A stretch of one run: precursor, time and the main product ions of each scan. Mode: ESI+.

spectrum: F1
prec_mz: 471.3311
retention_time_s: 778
peak_mz: [102.959, 115.042, 128.961, 140.977, 158.962, 160.049, 163.002, 175.053, 184.884, 200.953, 235.917, 259.053, 333.201, 343.196, 399.153, 428.763, 469.388, 471.330]
intensity: [16, 11, 11, 12, 10, 12, 13, 11, 12, 12, 10, 10, 14, 11, 12, 10, 16, 100]

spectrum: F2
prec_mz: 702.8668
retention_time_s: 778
peak_mz: [90.977, 107.969, 158.028, 158.965, 162.054, 206.900, 217.143, 226.952, 294.959, 297.021, 298.025, 344.988, 362.925, 414.967, 462.924, 563.502, 583.240, 698.948]
intensity: [23, 14, 13, 23, 14, 12, 14, 100, 13, 14, 17, 14, 23, 13, 13, 16, 12, 18]

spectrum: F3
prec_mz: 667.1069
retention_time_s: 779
peak_mz: [118.094, 158.965, 162.055, 186.124, 200.119, 203.126, 226.953, 283.260, 304.953, 326.899, 338.955, 362.930, 374.747, 429.179, 439.195, 452.285, 482.817, 531.245]
intensity: [16, 16, 17, 15, 17, 22, 100, 15, 17, 16, 16, 23, 20, 16, 16, 16, 17, 20]

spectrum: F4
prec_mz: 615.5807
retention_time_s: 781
peak_mz: [87.050, 90.975, 173.014, 175.947, 188.968, 210.056, 226.950, 329.852, 331.819, 336.977, 342.948, 344.894, 352.959, 394.810, 534.326, 548.410, 612.546, 615.579]
intensity: [17, 38, 13, 15, 14, 13, 19, 15, 12, 13, 13, 12, 12, 11, 14, 11, 13, 100]

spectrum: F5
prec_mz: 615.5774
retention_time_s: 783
peak_mz: [90.976, 93.049, 111.987, 166.089, 175.034, 216.926, 226.949, 242.928, 284.813, 347.216, 350.949, 355.083, 383.037, 433.948, 474.399, 475.287, 483.920, 615.580]
intensity: [12, 11, 13, 17, 14, 18, 13, 12, 13, 12, 12, 11, 12, 12, 11, 13, 11, 100]

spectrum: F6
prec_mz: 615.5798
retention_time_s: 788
peak_mz: [90.978, 175.035, 176.067, 184.888, 216.928, 218.921, 218.948, 226.952, 228.952, 254.874, 268.889, 336.922, 337.970, 419.501, 455.909, 569.503, 573.351, 615.579]
intensity: [10, 10, 17, 15, 16, 11, 9, 13, 9, 9, 8, 11, 9, 9, 10, 10, 9, 100]

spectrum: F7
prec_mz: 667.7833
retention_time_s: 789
peak_mz: [117.093, 158.963, 159.144, 171.100, 186.126, 226.952, 247.827, 270.996, 276.885, 294.962, 319.212, 325.882, 328.899, 336.929, 353.909, 362.929, 430.919, 467.205]
intensity: [14, 18, 10, 11, 11, 100, 10, 12, 11, 10, 15, 13, 19, 10, 10, 41, 13, 11]

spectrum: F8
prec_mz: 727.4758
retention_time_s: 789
peak_mz: [158.963, 174.946, 203.128, 216.920, 226.954, 228.954, 254.141, 352.896, 362.919, 420.884, 465.857, 578.863, 588.492, 685.281, 685.436, 686.441, 687.435, 727.475]
intensity: [9, 5, 6, 5, 8, 5, 6, 9, 5, 8, 5, 6, 6, 8, 100, 46, 9, 14]

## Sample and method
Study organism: Homo sapiens
MS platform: maXis
Preparation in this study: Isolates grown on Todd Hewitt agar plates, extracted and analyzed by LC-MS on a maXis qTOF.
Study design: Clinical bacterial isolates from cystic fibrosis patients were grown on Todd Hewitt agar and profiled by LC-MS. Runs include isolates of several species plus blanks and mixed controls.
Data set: CF Strains Todd Hewitt Agar
Repository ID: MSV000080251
